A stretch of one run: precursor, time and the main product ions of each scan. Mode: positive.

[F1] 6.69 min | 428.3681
ProductMz|int
84.9957|100
85.0685|1
85.9991|6
95.0545|2
97.0704|1
109.0719|1
144.0771|11
145.0788|1
267.2549|4
285.2676|1
311.2882|1
369.2909|13
370.2962|3
428.3678|88

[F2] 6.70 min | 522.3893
ProductMz|int
86.0642|16
98.9532|4
104.0768|81
105.0802|8
124.9722|40
135.0904|3
159.0962|3
166.0407|7
181.0055|28
184.0522|77
185.0579|8
186.0588|3
240.0850|29
257.0467|2
258.0992|2
419.1698|2
477.1379|2
483.3415|12
484.3533|2
519.2642|5
520.2629|9
522.3896|100

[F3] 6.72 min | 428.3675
ProductMz|int
81.0373|2
84.9959|91
85.0707|3
85.9985|8
97.0708|2
104.0767|2
133.0749|2
144.0777|6
145.0776|2
148.9886|2
149.1081|3
163.1255|2
267.2534|5
268.2557|2
311.2848|2
367.1792|3
368.1873|2
369.2288|3
369.2926|22
370.2941|6
371.2902|2
428.3669|100

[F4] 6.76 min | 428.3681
ProductMz|int
84.9955|99
85.0686|6
85.9971|6
95.0531|7
133.0752|6
144.0777|12
145.0806|7
157.0826|8
254.9311|6
311.2900|7
312.2784|5
321.2133|5
341.1679|9
344.1857|6
367.1779|33
368.2173|6
369.2914|11
370.2982|9
388.1777|6
405.1870|5
407.2050|6
428.3683|100

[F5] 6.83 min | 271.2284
ProductMz|int
81.0368|34
91.0219|33
93.0381|65
95.0539|49
105.0401|65
107.0561|100
109.0720|45
119.0573|83
121.0735|55
131.0589|34
133.0748|54
135.0909|41
145.0765|59
147.0924|48
159.0953|44
161.1088|51
163.1255|33
173.1112|31
175.1271|40
201.1433|37
215.1612|41
271.2299|38

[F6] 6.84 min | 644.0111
ProductMz|int
121.0727|7
132.0762|6
256.2497|8
262.2372|14
264.2528|61
265.2566|17
280.2520|25
281.2508|6
325.2027|24
326.2079|9
327.2177|18
339.1851|18
341.1968|26
500.4793|34
501.4798|13
502.4937|78
503.5004|35
518.4882|33
519.4908|20
520.5066|100
521.5117|27
644.0092|10

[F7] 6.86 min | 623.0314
ProductMz|int
269.9229|4
289.9301|6
329.9475|4
331.9436|11
351.9516|9
353.9462|4
393.9635|19
395.9598|5
413.9702|12
415.9665|12
455.9825|16
457.9791|6
475.9887|20
477.9850|34
478.9858|4
540.0034|85
541.0071|10
558.0154|29
623.0316|100

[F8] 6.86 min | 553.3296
ProductMz|int
105.0402|77
119.0573|53
133.0742|55
143.0609|69
145.0769|68
155.0618|48
157.0772|64
169.0785|77
171.0961|71
173.1100|66
181.0819|58
183.0948|57
195.0960|70
196.1049|79
197.1127|76
209.1115|58
211.1296|99
221.1150|77
223.1308|51
237.1479|67
259.1312|50
553.3269|100

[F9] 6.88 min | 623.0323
ProductMz|int
269.9233|4
289.9304|6
290.9143|4
331.9435|10
351.9510|6
353.9479|4
393.9637|18
395.9605|4
413.9706|12
415.9662|12
455.9828|16
457.9789|4
475.9893|19
477.9859|33
540.0041|82
541.0061|8
558.0152|24
623.0319|100

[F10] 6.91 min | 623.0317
ProductMz|int
289.9306|4
331.9426|8
351.9505|5
353.9461|4
393.9636|15
413.9698|9
415.9647|9
455.9821|15
457.9773|4
475.9901|17
477.9854|31
478.9842|4
540.0038|78
541.0076|9
558.0151|27
623.0316|100

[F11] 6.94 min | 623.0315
ProductMz|int
289.9304|4
291.9269|3
331.9434|7
351.9507|7
353.9459|4
393.9624|16
413.9698|9
415.9662|10
455.9825|15
457.9783|6
475.9898|17
477.9849|26
478.9835|4
540.0043|75
541.0082|9
558.0154|25
623.0316|100

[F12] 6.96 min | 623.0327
ProductMz|int
287.9351|4
289.9308|6
290.9185|4
291.9270|4
331.9444|9
351.9514|6
353.9468|4
393.9648|18
413.9724|13
415.9667|11
455.9836|17
457.9776|5
475.9898|20
477.9858|32
478.9857|5
540.0043|80
541.0062|9
558.0145|27
623.0319|100

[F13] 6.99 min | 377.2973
ProductMz|int
95.0533|6
107.0550|4
109.0362|7
111.0511|5
119.0573|7
121.0730|4
123.0532|65
123.0875|5
124.0554|6
133.0773|5
135.0549|5
137.0715|5
147.0929|6
161.1097|6
163.0884|4
179.1229|36
261.2093|4
303.2191|9
321.2319|61
322.2357|13
359.2855|6
377.2967|100

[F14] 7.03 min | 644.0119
ProductMz|int
132.0762|9
262.2398|31
264.2547|78
265.2592|16
280.2501|40
281.2527|12
325.2018|33
326.2073|16
327.2202|25
328.2233|10
339.1816|9
341.2024|11
500.4810|28
501.4802|9
502.4958|75
503.4966|26
518.4901|28
519.4971|14
520.5034|100
521.5111|46
522.5203|11
641.5620|9

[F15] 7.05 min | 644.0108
ProductMz|int
262.2373|20
264.2549|74
265.2576|13
280.2506|40
325.2035|47
326.2071|15
327.2201|27
328.2216|10
339.1851|20
341.1982|36
343.2125|8
500.4787|40
501.4886|13
502.4969|97
503.4972|38
518.4897|54
519.4980|19
520.5049|100
521.5074|38
522.5149|9
640.5455|11
644.0167|9

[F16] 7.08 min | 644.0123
ProductMz|int
256.2524|9
262.2390|19
264.2531|74
265.2604|16
280.2507|28
281.2522|7
325.2047|45
327.2193|23
339.1834|34
341.1962|37
342.2013|14
343.2171|8
500.4811|27
501.4858|10
502.4948|100
503.4973|37
518.4910|27
519.4981|15
520.5042|88
521.5072|36
522.5177|8
640.5565|8

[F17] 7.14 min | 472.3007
ProductMz|int
97.0695|4
133.0737|3
145.0803|3
147.0888|3
157.0752|4
163.1277|3
257.2118|4
313.1879|4
315.2175|6
331.2072|8
350.0359|3
368.3450|3
369.3448|3
375.2475|5
412.2739|71
413.2805|17
414.2829|9
419.3210|5
437.3311|7
455.3497|4
469.2858|4
472.2987|100

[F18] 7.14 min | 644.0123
ProductMz|int
262.2395|15
264.2539|72
265.2581|8
280.2514|42
325.2044|39
326.2056|11
327.2199|15
328.2190|6
341.2007|7
423.2382|6
497.1924|8
500.4810|19
501.4838|12
502.4965|100
503.4973|40
518.4892|37
519.4903|13
520.5021|96
521.5079|36
522.5178|12
641.5623|7
644.0157|5

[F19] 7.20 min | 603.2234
ProductMz|int
472.2225|4
482.2068|8
483.2150|9
484.1867|6
497.1943|6
498.2019|63
499.2079|69
500.2153|30
501.2206|10
516.2104|5
520.2065|7
525.1890|4
526.1956|10
527.2054|87
528.2086|33
529.1906|14
530.1907|6
543.2016|14
544.2092|16
545.2136|7
548.2050|4
603.2229|100

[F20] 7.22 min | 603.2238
ProductMz|int
444.2246|5
482.2053|10
483.2115|10
484.1886|7
488.2185|7
497.1968|9
498.2015|71
499.2090|83
500.2148|36
501.2224|15
517.2125|5
520.2062|13
525.1898|11
526.1920|8
527.2047|98
528.2079|47
529.2033|14
530.1970|6
543.2009|12
544.2064|19
545.2128|8
603.2225|100

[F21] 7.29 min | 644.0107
ProductMz|int
109.0729|7
262.2369|37
263.2433|6
264.2539|58
265.2585|15
280.2506|31
325.2012|21
326.2078|9
327.2191|12
328.2191|7
341.1982|12
500.4781|34
501.4876|13
502.4961|91
503.5003|32
518.4879|33
519.4941|24
520.5056|100
521.5084|28
522.5157|7
640.5657|7
641.4098|8

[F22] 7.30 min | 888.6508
ProductMz|int
86.0643|3
104.0778|53
184.0524|15
368.0520|4
434.2985|3
464.3531|3
482.3575|38
483.3571|7
502.4945|4
510.3911|30
511.3923|5
513.3383|4
520.5027|14
521.5060|8
572.3447|4
573.3488|4
587.5502|8
591.3502|3
870.6445|9
872.6516|3
886.6306|4
888.6489|100

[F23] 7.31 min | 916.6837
ProductMz|int
104.0763|30
105.0807|3
184.0529|27
368.0528|3
492.3797|5
510.3872|47
511.3946|17
512.4299|2
530.5278|4
546.5257|3
548.5367|8
549.5417|3
550.5441|2
572.3517|3
587.5620|2
728.5797|2
853.5599|3
898.6729|4
899.6805|6
912.6502|3
914.6486|5
916.6830|100

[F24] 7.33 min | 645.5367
ProductMz|int
135.0910|7
262.2407|24
263.2466|7
264.2541|57
265.2573|15
280.2502|38
325.2026|16
326.2130|6
327.2229|22
339.1829|6
341.1953|8
500.4831|42
501.4796|16
502.4947|74
503.5017|41
518.4879|32
519.4933|10
520.5082|100
521.5107|36
522.5202|9
643.4279|7
644.0066|11

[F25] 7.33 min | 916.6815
ProductMz|int
104.0773|30
105.0803|3
118.9925|2
154.9858|3
184.0518|16
226.9305|3
368.0361|3
433.3097|3
436.3516|3
492.3793|3
510.3881|44
511.3924|18
530.5248|4
548.5349|14
549.5119|2
549.5412|3
572.3428|7
587.5504|3
898.6755|8
899.6673|6
912.7137|2
916.6837|100

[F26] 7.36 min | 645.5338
ProductMz|int
126.0027|8
247.2249|5
256.2480|6
262.2386|21
264.2543|65
265.2580|13
280.2490|37
281.2534|9
325.1991|8
327.2204|21
341.1993|14
500.4797|39
501.4847|11
502.4942|100
503.5036|36
518.4894|39
519.4919|9
520.5065|85
521.5061|30
522.5161|20
627.5253|7
643.4396|6

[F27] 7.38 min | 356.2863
ProductMz|int
81.0389|8
95.0533|25
104.0368|5
105.0405|100
106.0508|4
109.0740|12
120.0548|5
122.0681|12
133.0757|7
148.0497|16
156.0678|4
190.1018|5
233.0951|4
337.1581|5

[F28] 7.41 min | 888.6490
ProductMz|int
104.0771|65
184.0514|35
368.0397|6
464.3398|4
482.3545|35
483.3592|13
492.3812|4
496.3458|4
499.3566|20
500.3680|8
502.4987|11
510.3932|44
511.3926|11
518.4901|8
520.5063|15
521.5107|5
522.5215|4
572.3538|5
587.5440|6
870.6424|10
871.6385|5
888.6466|100

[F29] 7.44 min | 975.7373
ProductMz|int
104.0762|9
140.0418|5
184.0517|8
226.9331|15
255.1616|5
370.8787|6
427.2028|6
499.3582|100
500.3596|35
501.3646|7
518.4937|5
579.2947|5
870.5521|6
927.5974|7

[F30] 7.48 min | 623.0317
ProductMz|int
269.9222|4
289.9306|6
331.9439|10
333.9394|3
351.9512|7
353.9457|3
373.9578|4
393.9649|18
413.9698|12
415.9667|13
455.9827|16
457.9792|5
475.9883|17
477.9849|29
478.9796|4
540.0040|81
541.0062|10
558.0150|26
623.0318|100

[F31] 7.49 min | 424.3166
ProductMz|int
109.0212|3
136.0463|5
150.0651|4
157.0799|4
171.0915|3
206.1312|5
216.0496|3
235.1217|4
288.9143|3
307.1864|4
325.1967|9
345.1978|3
358.2978|3
360.3160|15
361.3203|5
362.3217|6
364.1621|3
367.1771|4
422.3019|14
424.3146|100

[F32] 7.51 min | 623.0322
ProductMz|int
125.9644|3
269.9244|4
289.9311|5
290.9151|4
291.9261|4
329.9478|3
331.9445|8
333.9404|4
351.9518|7
393.9641|17
395.9620|4
413.9706|10
415.9667|10
455.9836|16
457.9783|5
475.9893|17
477.9862|33
478.9856|3
540.0035|79
541.0071|9
558.0152|28
623.0320|100

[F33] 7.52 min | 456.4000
ProductMz|int
84.9954|61
85.9982|5
104.0791|5
128.9238|5
132.9603|5
144.0782|9
189.0693|5
259.0475|4
262.9039|4
264.2560|7
295.1801|9
295.2870|5
331.6675|5
397.3218|15
456.3989|100

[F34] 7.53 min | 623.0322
ProductMz|int
269.9218|4
289.9316|5
290.9153|4
331.9435|9
351.9514|7
353.9481|3
393.9644|16
413.9698|11
415.9662|11
455.9837|16
457.9781|5
475.9903|17
477.9853|30
540.0038|84
541.0067|9
558.0154|26
623.0313|100

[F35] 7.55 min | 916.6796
ProductMz|int
104.0770|36
184.0525|21
207.9811|2
325.2016|3
333.2346|12
368.0441|2
492.3723|6
510.3898|46
511.3908|22
512.3978|2
547.5239|3
548.5373|14
549.5446|4
550.5333|3
572.3475|6
573.3521|3
590.3635|2
898.6748|5
899.6942|4
900.6833|2
914.5938|2
916.6812|100

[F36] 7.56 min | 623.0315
ProductMz|int
269.9235|4
287.9361|4
289.9315|6
290.9153|4
329.9476|4
331.9439|10
351.9501|7
373.9549|4
393.9640|19
413.9711|12
415.9662|11
455.9821|15
457.9793|5
475.9897|19
477.9858|33
478.9856|4
540.0039|78
541.0065|10
558.0153|27
623.0320|100

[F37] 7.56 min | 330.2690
ProductMz|int
81.0365|35
93.0388|50
95.0545|63
105.0400|61
107.0562|70
109.0721|83
119.0584|59
121.0733|76
123.0894|53
133.0753|59
135.0912|75
145.0770|34
147.0929|92
149.1084|44
159.0932|41
161.1094|64
163.1252|33
175.1262|56
215.1624|43
271.2282|54
288.2565|56
330.2688|100

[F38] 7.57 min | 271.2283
ProductMz|int
93.0385|44
95.0543|61
105.0406|52
107.0559|99
109.0719|85
119.0576|89
121.0733|93
131.0594|51
133.0748|63
135.0910|49
145.0762|95
147.0927|70
149.1091|49
159.0943|73
161.1101|69
163.1263|54
173.1102|55
175.1267|50
177.1425|85
201.1447|58
215.1614|100
271.2282|87

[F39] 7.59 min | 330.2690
ProductMz|int
81.0367|45
93.0383|62
95.0544|63
105.0402|75
107.0563|100
109.0722|88
119.0575|70
121.0736|74
123.0898|35
133.0750|72
135.0909|71
145.0771|35
147.0925|87
149.1082|39
159.0938|43
161.1096|53
163.1256|30
175.1266|42
215.1612|40
271.2281|42
288.2563|61
330.2688|79

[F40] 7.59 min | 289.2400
ProductMz|int
81.0366|63
93.0385|58
95.0544|85
105.0402|57
107.0560|100
109.0721|64
119.0576|72
121.0736|88
123.0897|49
133.0751|53
135.0909|59
145.0768|35
147.0930|60
149.1085|55
159.0934|44
161.1091|38
163.1252|32
173.1111|25
175.1266|40
215.1623|30
271.2274|25
289.2399|39

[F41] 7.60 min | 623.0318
ProductMz|int
289.9318|5
329.9488|3
331.9443|9
351.9498|6
353.9461|4
393.9636|16
413.9702|9
415.9664|10
455.9830|14
457.9810|5
475.9903|16
477.9855|28
540.0036|80
541.0074|10
558.0149|26
623.0320|100

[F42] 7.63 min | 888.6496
ProductMz|int
104.0769|46
105.0799|5
184.0529|20
185.0559|3
264.2561|4
368.0406|5
482.3578|35
483.3626|7
484.3595|3
502.4946|9
503.5028|3
510.3912|31
511.3844|7
518.4912|5
520.5096|18
521.5035|5
522.5242|3
544.3167|4
587.5434|5
870.6432|10
871.6458|3
888.6484|100

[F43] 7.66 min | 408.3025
ProductMz|int
80.9118|9
80.9844|15
93.9950|20
95.0042|11
108.0114|6
122.0313|9
123.0372|8
136.0482|25
150.0652|28
164.0798|8
178.1004|42
179.1196|9
192.1212|16
206.1322|18
248.1479|6
250.1625|100
251.1680|14
266.1586|23
351.1282|6
389.3336|6
390.3181|6
406.2530|6

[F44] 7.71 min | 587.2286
ProductMz|int
313.1950|2
433.9789|2
455.2167|8
456.2195|4
481.2036|2
482.2034|5
483.2104|11
484.2133|9
485.2269|2
487.2102|2
499.2163|3
500.2349|3
511.2068|15
512.2098|4
514.2349|2
515.2310|2
527.2053|6
528.2144|4
543.2410|15
544.2471|7
558.0112|9
587.2288|100

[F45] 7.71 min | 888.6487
ProductMz|int
104.0771|43
105.0803|5
166.0375|3
184.0524|23
368.0411|9
464.3440|4
482.3574|25
483.3607|9
502.4954|6
510.3901|33
511.3893|9
518.4897|5
520.5093|5
521.5121|6
522.5208|6
544.3134|4
572.3502|4
701.5978|4
702.6190|3
870.6356|6
871.6410|5
888.6519|100

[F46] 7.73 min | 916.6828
ProductMz|int
104.0773|31
105.0812|3
166.0404|3
184.0540|13
264.2585|2
273.1233|2
301.1961|2
333.2314|6
368.0370|4
407.2918|2
482.3592|2
510.3890|43
511.3922|12
530.5272|5
531.5322|2
548.5389|13
549.5452|6
572.3529|6
591.3618|2
898.6787|10
899.6715|4
916.6814|100

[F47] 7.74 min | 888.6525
ProductMz|int
104.0774|45
105.0814|3
184.0517|21
264.2536|3
368.0424|4
464.3476|3
482.3569|27
483.3654|11
492.3764|3
502.4956|3
510.3886|26
511.3900|6
520.5027|12
521.5018|3
544.3126|5
572.3353|3
587.5453|5
701.6082|3
702.6136|4
870.6418|12
886.6130|3
888.6505|100

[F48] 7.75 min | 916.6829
ProductMz|int
86.0650|3
104.0773|50
105.0815|5
154.9850|3
184.0526|27
226.9289|2
264.2544|4
333.2369|7
350.0307|3
433.3041|2
492.3784|4
510.3875|51
511.3917|20
512.3913|4
530.5281|2
548.5370|8
549.5420|3
572.3513|10
587.5555|3
898.6811|8
899.6734|4
916.6829|100

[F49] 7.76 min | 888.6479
ProductMz|int
104.0767|48
154.9882|4
155.1554|3
184.0524|30
368.0465|5
464.3435|3
482.3578|26
483.3575|11
492.3823|4
502.4962|4
510.3874|30
511.3909|6
518.4921|5
520.5042|10
521.5149|5
544.3145|4
572.3465|5
587.5530|6
701.6083|4
870.6407|10
871.6422|7
888.6490|100

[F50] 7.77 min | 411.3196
ProductMz|int
119.0580|6
123.0122|6
145.0770|9
168.9668|6
173.0738|75
174.0774|12
175.0884|14
176.0956|5
185.1117|5
191.0871|100
192.0888|21
202.1135|8
213.1116|6
227.1198|6
250.1599|7
313.1648|5
393.3083|17
394.3095|7

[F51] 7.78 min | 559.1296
ProductMz|int
64.9420|1
226.9343|1
283.0301|1
301.0492|2
557.3746|1
559.1287|100

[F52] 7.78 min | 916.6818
ProductMz|int
104.0771|49
105.0790|2
184.0537|22
264.2563|3
350.0403|3
368.0403|3
492.3754|8
510.3902|60
511.3927|26
512.4041|3
530.5319|3
548.5381|10
549.5427|7
550.5550|2
572.3474|9
590.3615|4
854.5710|3
858.6058|2
898.6576|7
899.6787|5
914.6617|4
916.6818|100

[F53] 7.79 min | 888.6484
ProductMz|int
104.0777|40
105.0841|3
184.0514|34
350.0322|6
368.0410|4
397.2249|3
482.3552|31
483.3586|8
502.4961|5
510.3883|24
511.3899|5
518.4974|3
520.5057|11
521.5052|3
544.3127|4
572.3473|6
587.5524|4
701.5954|3
870.6365|8
871.6535|9
886.6263|4
888.6514|100

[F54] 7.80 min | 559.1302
ProductMz|int
143.1190|1
223.0460|1
225.0359|1
284.9991|1
425.1400|1
539.3317|1
549.0935|1
555.3494|1
556.3525|4
557.3599|1
559.1303|100

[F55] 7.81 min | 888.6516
ProductMz|int
104.0774|39
105.0814|3
184.0534|18
368.0435|5
464.3484|4
482.3567|24
483.3576|7
502.4965|5
503.5012|3
510.3897|27
511.3914|8
518.4912|3
520.5033|10
521.5176|3
544.3152|4
572.3411|3
587.5482|4
701.6105|3
870.6437|6
871.6377|5
872.6500|3
888.6505|100

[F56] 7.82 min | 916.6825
ProductMz|int
104.0773|38
105.0807|5
124.9729|2
184.0536|18
264.2505|4
333.2294|2
433.3051|4
492.3780|4
510.3876|48
511.3970|16
512.3928|3
528.5238|2
530.5228|2
531.5387|2
546.5253|2
548.5433|13
549.5412|3
572.3452|6
898.6751|11
899.6754|4
914.6529|6
916.6832|100

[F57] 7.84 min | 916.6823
ProductMz|int
104.0767|41
105.0806|3
119.0637|3
184.0522|24
185.0593|3
368.0450|3
492.3813|4
493.3815|4
510.3887|58
511.3929|17
512.4017|3
528.5032|3
530.5240|4
546.5267|2
548.5342|11
549.5450|5
572.3541|5
573.3616|4
898.6731|11
899.6721|6
914.6696|3
916.6811|100

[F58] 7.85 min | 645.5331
ProductMz|int
262.2387|34
263.2395|10
264.2532|67
265.2600|22
280.2514|41
281.2532|7
325.2079|12
327.2145|15
341.1979|8
500.4781|56
501.4814|13
502.4949|86
503.4980|36
504.5044|10
518.4877|49
519.4919|21
520.5085|100
521.5092|44
522.5178|86
523.5255|26
643.4396|9
644.0124|7

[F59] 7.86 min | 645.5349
ProductMz|int
95.0540|6
256.2505|6
262.2391|36
264.2541|79
265.2586|10
280.2527|31
281.2531|7
327.2187|14
341.1974|7
500.4800|63
501.4850|20
502.4954|94
503.4998|51
504.5058|10
518.4913|64
519.4915|24
520.5069|100
521.5114|32
522.5222|73
523.5217|19
643.4464|8
643.9952|7

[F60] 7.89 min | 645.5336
ProductMz|int
97.0689|10
256.2459|9
262.2380|25
263.2422|13
264.2544|78
265.2587|17
280.2525|32
281.2558|9
325.2022|19
327.2230|12
500.4786|54
501.4792|25
502.4950|79
503.4955|21
504.4988|9
518.4910|42
519.4916|12
520.5075|100
521.5122|30
522.5246|76
523.5282|28
643.4359|19

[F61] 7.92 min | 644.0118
ProductMz|int
262.2369|19
264.2535|36
265.2545|14
280.2513|22
325.2042|17
327.2194|9
341.1985|6
500.4811|31
501.4880|15
502.4969|61
503.5007|18
518.4897|52
519.4911|29
520.5063|100
521.5070|39
522.5205|38
523.5273|12
627.5184|7
641.4365|26
641.9337|11
642.4386|10
644.0078|18

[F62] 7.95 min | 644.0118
ProductMz|int
262.2385|23
263.2417|7
264.2538|48
280.2506|15
325.2047|11
327.2217|9
341.1959|7
500.4770|34
501.4829|18
502.4949|61
503.5006|24
518.4877|56
519.4904|33
520.5046|100
521.5081|39
522.5187|21
523.5239|8
627.5269|8
641.4347|27
641.9338|19
642.4390|13
644.0076|10

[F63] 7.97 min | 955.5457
ProductMz|int
184.0538|1
325.1948|1
338.2890|1
340.1899|1
341.1971|1
347.0822|1
390.0252|2
437.1910|1
517.2737|1
518.4875|1
542.3648|1
645.0186|1
675.2899|1
679.3342|8
680.3335|6
681.3448|1
793.4940|1
794.4927|2
901.5779|1
953.5410|1
953.6557|1
955.5466|100

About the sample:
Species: Sarcophyton glaucum
Instrument: maXis
This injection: method: C18 reverse phase, ESI positive, maXis; material: soft coral tissue, dried; extract: dichloromethane-methanol (1:1); latitude and longitude as deposited: 7.31 N, 134.52 E; genotype: clade F
Dataset: Sarcophyton coral samples from Palau
MassIVE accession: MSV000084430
